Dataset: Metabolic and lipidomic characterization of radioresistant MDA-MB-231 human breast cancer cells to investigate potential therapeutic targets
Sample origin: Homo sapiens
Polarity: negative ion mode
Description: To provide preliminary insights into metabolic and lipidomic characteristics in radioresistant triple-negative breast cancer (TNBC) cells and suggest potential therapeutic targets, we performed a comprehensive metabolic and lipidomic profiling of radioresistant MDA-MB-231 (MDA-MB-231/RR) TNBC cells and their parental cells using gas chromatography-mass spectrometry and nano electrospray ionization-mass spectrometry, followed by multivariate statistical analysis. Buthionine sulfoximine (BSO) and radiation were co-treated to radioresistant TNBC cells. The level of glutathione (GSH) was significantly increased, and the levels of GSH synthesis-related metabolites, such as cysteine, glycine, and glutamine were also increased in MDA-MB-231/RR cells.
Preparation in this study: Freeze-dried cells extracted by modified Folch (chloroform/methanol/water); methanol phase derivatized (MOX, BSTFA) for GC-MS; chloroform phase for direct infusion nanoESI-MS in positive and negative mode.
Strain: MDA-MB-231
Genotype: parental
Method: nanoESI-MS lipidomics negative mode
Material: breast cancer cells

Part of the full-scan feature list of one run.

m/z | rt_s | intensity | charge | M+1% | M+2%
716.6 | 80 | 2.3e3 | - | - | -
591.5 | 80 | 2.3e3 | - | - | -
596.5 | 80 | 4.6e3 | - | - | -
589.0 | 80 | 3.7e3 | - | - | -
888.6 | 80 | 3.6e3 | - | - | -
833.6 | 80 | 3.3e3 | - | - | -
557.7 | 80 | 2.3e3 | - | - | -
835.5 | 80 | 5.4e3 | - | - | -
511.1 | 80 | 4.9e3 | - | - | -
818.6 | 80 | 4.7e3 | - | - | -
582.2 | 80 | 4.3e3 | - | - | -
599.7 | 80 | 2.8e3 | - | - | -
633.0 | 80 | 2.6e3 | - | - | -
1065.3 | 80 | 2.3e3 | - | - | -
508.1 | 80 | 2.3e3 | - | - | -
523.1 | 80 | 2.1e3 | - | - | -
635.0 | 80 | 2.1e3 | - | - | -
805.0 | 80 | 2.1e3 | - | - | -
790.4 | 80 | 4.2e3 | - | - | -
748.6 | 80 | 4.1e3 | - | - | -
861.5 | 80 | 4.0e3 | - | - | -
1040.6 | 80 | 3.2e3 | - | - | -
508.4 | 80 | 2.8e3 | - | - | -
621.2 | 80 | 2.6e3 | - | - | -
634.0 | 80 | 2.3e3 | - | - | -
648.4 | 80 | 2.0e3 | - | - | -
759.1 | 80 | 3.0e3 | - | - | -
632.9 | 80 | 2.6e3 | - | - | -
1068.3 | 80 | 2.5e3 | - | - | -
484.4 | 80 | 2.1e3 | - | - | -
578.3 | 80 | 4.3e3 | - | - | -
1066.5 | 80 | 2.9e3 | - | - | -
624.5 | 80 | 2.1e3 | - | - | -
587.8 | 80 | 3.6e3 | - | - | -
883.6 | 80 | 2.9e3 | - | - | -
806.5 | 80 | 2.9e3 | - | - | -
831.7 | 80 | 2.5e3 | - | - | -
507.2 | 80 | 2.4e3 | - | - | -
861.9 | 80 | 2.2e3 | - | - | -
757.5 | 80 | 2.2e3 | - | - | -
745.6 | 80 | 2.1e3 | - | - | -
600.8 | 80 | 2.1e3 | - | - | -
609.6 | 81 | 5.1e3 | - | - | -
608.1 | 81 | 5.0e3 | - | - | -
576.2 | 81 | 4.2e3 | - | - | -
819.5 | 81 | 3.5e3 | - | - | -
784.1 | 81 | 3.2e3 | - | - | -
632.3 | 81 | 3.1e3 | - | - | -
832.3 | 81 | 2.8e3 | - | - | -
581.9 | 81 | 3.2e3 | - | - | -
615.2 | 81 | 2.8e3 | - | - | -
1041.6 | 81 | 2.7e3 | 1 | 79 | -
640.1 | 81 | 2.7e3 | - | - | -
890.6 | 81 | 2.4e3 | - | - | -
584.0 | 81 | 5.6e3 | - | - | -
579.0 | 81 | 3.2e3 | - | - | -
632.1 | 81 | 2.7e3 | - | - | -
642.1 | 81 | 2.3e3 | - | - | -
808.4 | 81 | 4.2e3 | - | - | -
784.1 | 81 | 3.9e3 | - | - | -
750.5 | 81 | 3.3e3 | - | - | -
833.4 | 81 | 2.8e3 | - | - | -
613.6 | 81 | 2.4e3 | - | - | -
1037.4 | 81 | 2.3e3 | - | - | -
609.8 | 81 | 3.9e3 | - | - | -
804.6 | 81 | 3.1e3 | - | - | -
622.1 | 81 | 3.0e3 | 1 | 62 | -
776.5 | 81 | 2.6e3 | - | - | -
845.4 | 81 | 2.1e3 | - | - | -
888.2 | 81 | 2.1e3 | - | - | -
592.1 | 81 | 4.7e3 | - | - | -
550.1 | 81 | 3.9e3 | - | - | -
580.3 | 81 | 3.9e3 | - | - | -
591.2 | 81 | 3.5e3 | - | - | -
758.6 | 81 | 3.2e3 | - | - | -
836.1 | 81 | 3.1e3 | - | - | -
618.2 | 81 | 2.9e3 | 1 | 42 | -
1060.4 | 81 | 2.4e3 | - | - | -
611.0 | 81 | 5.4e3 | - | - | -
549.9 | 81 | 3.9e3 | - | - | -
888.6 | 81 | 3.6e3 | 1 | 83 | -
540.2 | 81 | 2.9e3 | - | - | -
632.5 | 81 | 2.8e3 | - | - | -
719.6 | 81 | 2.8e3 | - | - | -
719.6 | 81 | 2.6e3 | - | - | -
722.6 | 81 | 2.3e3 | - | - | -
747.7 | 82 | 4.4e3 | - | - | -
615.7 | 82 | 4.2e3 | - | - | -
567.0 | 82 | 4.1e3 | - | - | -
594.8 | 82 | 3.8e3 | - | - | -
818.5 | 82 | 3.7e3 | - | - | -
568.6 | 82 | 3.7e3 | - | - | -
810.6 | 82 | 3.3e3 | - | - | -
1040.1 | 82 | 3.2e3 | - | - | -
599.2 | 82 | 2.5e3 | - | - | -
631.7 | 82 | 2.3e3 | - | - | -
819.3 | 82 | 3.5e3 | 1 | 53 | -
569.2 | 82 | 2.9e3 | - | - | -
805.5 | 82 | 2.8e3 | - | - | -
774.5 | 82 | 2.6e3 | - | - | -
1039.8 | 82 | 2.3e3 | - | - | -
778.6 | 82 | 2.1e3 | - | - | -
1037.9 | 82 | 2.1e3 | - | - | -
759.4 | 82 | 5.4e3 | - | - | -
610.8 | 82 | 4.2e3 | - | - | -
577.2 | 82 | 3.1e3 | - | - | -
549.3 | 82 | 2.6e3 | - | - | -
1064.5 | 82 | 2.5e3 | - | - | -
812.5 | 82 | 2.1e3 | - | - | -
807.5 | 82 | 5.2e3 | - | - | -
834.9 | 82 | 2.8e3 | - | - | -
884.6 | 82 | 2.6e3 | - | - | -
845.7 | 82 | 2.3e3 | 1 | 56 | -
842.4 | 82 | 2.3e3 | - | - | -
550.8 | 82 | 2.1e3 | - | - | -
758.1 | 82 | 5.0e3 | - | - | -
592.1 | 82 | 5.0e3 | - | - | -
886.6 | 82 | 4.8e3 | - | - | -
557.1 | 82 | 4.2e3 | - | - | -
834.5 | 82 | 3.2e3 | - | - | -
614.0 | 82 | 3.2e3 | - | - | -
596.2 | 82 | 5.6e3 | - | - | -
818.4 | 82 | 4.8e3 | - | - | -
790.4 | 82 | 4.5e3 | - | - | -
861.6 | 82 | 4.1e3 | 1 | 57 | -
578.8 | 82 | 2.7e3 | - | - | -
630.3 | 82 | 2.1e3 | - | - | -
539.1 | 82 | 5.2e3 | - | - | -
630.9 | 82 | 3.0e3 | - | - | -
644.2 | 82 | 2.1e3 | - | - | -
509.1 | 82 | 5.5e3 | - | - | -
558.6 | 82 | 4.9e3 | - | - | -
1013.8 | 82 | 2.1e3 | - | - | -
807.2 | 83 | 4.5e3 | - | - | -
1042.3 | 83 | 2.4e3 | - | - | -
1090.4 | 83 | 2.1e3 | - | - | -
551.1 | 83 | 3.6e3 | - | - | -
606.0 | 83 | 2.8e3 | - | - | -
888.2 | 83 | 2.6e3 | - | - | -
589.7 | 83 | 2.5e3 | - | - | -
615.0 | 83 | 2.4e3 | - | - | -
1012.4 | 83 | 2.2e3 | 1 | 88 | -
1041.9 | 83 | 2.1e3 | - | - | -
588.1 | 83 | 4.8e3 | - | - | -
598.2 | 83 | 2.8e3 | - | - | -
549.0 | 83 | 2.8e3 | - | - | -
1067.2 | 83 | 2.4e3 | - | - | -
1062.6 | 83 | 2.1e3 | - | - | -
560.4 | 83 | 4.3e3 | - | - | -
883.6 | 83 | 2.8e3 | - | - | -
811.7 | 83 | 2.4e3 | - | - | -
648.3 | 83 | 2.3e3 | - | - | -
864.2 | 83 | 2.1e3 | - | - | -
511.2 | 83 | 4.2e3 | - | - | -
790.6 | 83 | 4.0e3 | - | - | -
582.0 | 83 | 3.9e3 | - | - | -
592.5 | 83 | 3.9e3 | - | - | -
836.6 | 83 | 3.6e3 | - | - | -
818.0 | 83 | 3.1e3 | - | - | -
589.7 | 83 | 3.1e3 | - | - | -
762.5 | 83 | 3.0e3 | - | - | -
1039.9 | 83 | 2.6e3 | - | - | -
834.1 | 83 | 2.2e3 | - | - | -
607.0 | 83 | 4.1e3 | - | - | -
597.2 | 83 | 3.0e3 | - | - | -
775.6 | 83 | 2.8e3 | - | - | -
722.5 | 83 | 2.6e3 | 1 | 56 | -
816.5 | 83 | 2.4e3 | - | - | -
622.2 | 83 | 2.1e3 | - | - | -
835.2 | 83 | 3.4e3 | - | - | -
719.6 | 83 | 2.8e3 | - | - | -
551.7 | 83 | 2.3e3 | - | - | -
635.1 | 83 | 2.3e3 | - | - | -
814.3 | 83 | 2.1e3 | - | - | -
539.0 | 83 | 4.6e3 | - | - | -
615.5 | 83 | 4.5e3 | - | - | -
534.5 | 83 | 3.8e3 | - | - | -
809.2 | 83 | 3.6e3 | - | - | -
640.2 | 83 | 2.3e3 | - | - | -
626.2 | 83 | 2.3e3 | - | - | -
612.9 | 84 | 4.7e3 | - | - | -
578.4 | 84 | 4.6e3 | - | - | -
610.0 | 84 | 4.4e3 | - | - | -
577.6 | 84 | 3.7e3 | - | - | -
806.3 | 84 | 2.6e3 | - | - | -
639.9 | 84 | 2.6e3 | - | - | -
804.4 | 84 | 2.4e3 | - | - | -
630.4 | 84 | 2.2e3 | - | - | -
552.1 | 84 | 4.0e3 | 1 | 52 | -
859.6 | 84 | 2.3e3 | 1 | 57 | -
1068.5 | 84 | 2.3e3 | - | - | -
764.5 | 84 | 2.2e3 | - | - | -
641.1 | 84 | 2.1e3 | - | - | -
1069.0 | 84 | 2.1e3 | - | - | -
550.1 | 84 | 4.0e3 | - | - | -
809.6 | 84 | 3.9e3 | - | - | -
559.9 | 84 | 3.8e3 | - | - | -
556.9 | 84 | 3.6e3 | - | - | -
864.6 | 84 | 3.3e3 | - | - | -
888.7 | 84 | 4.6e3 | - | - | -
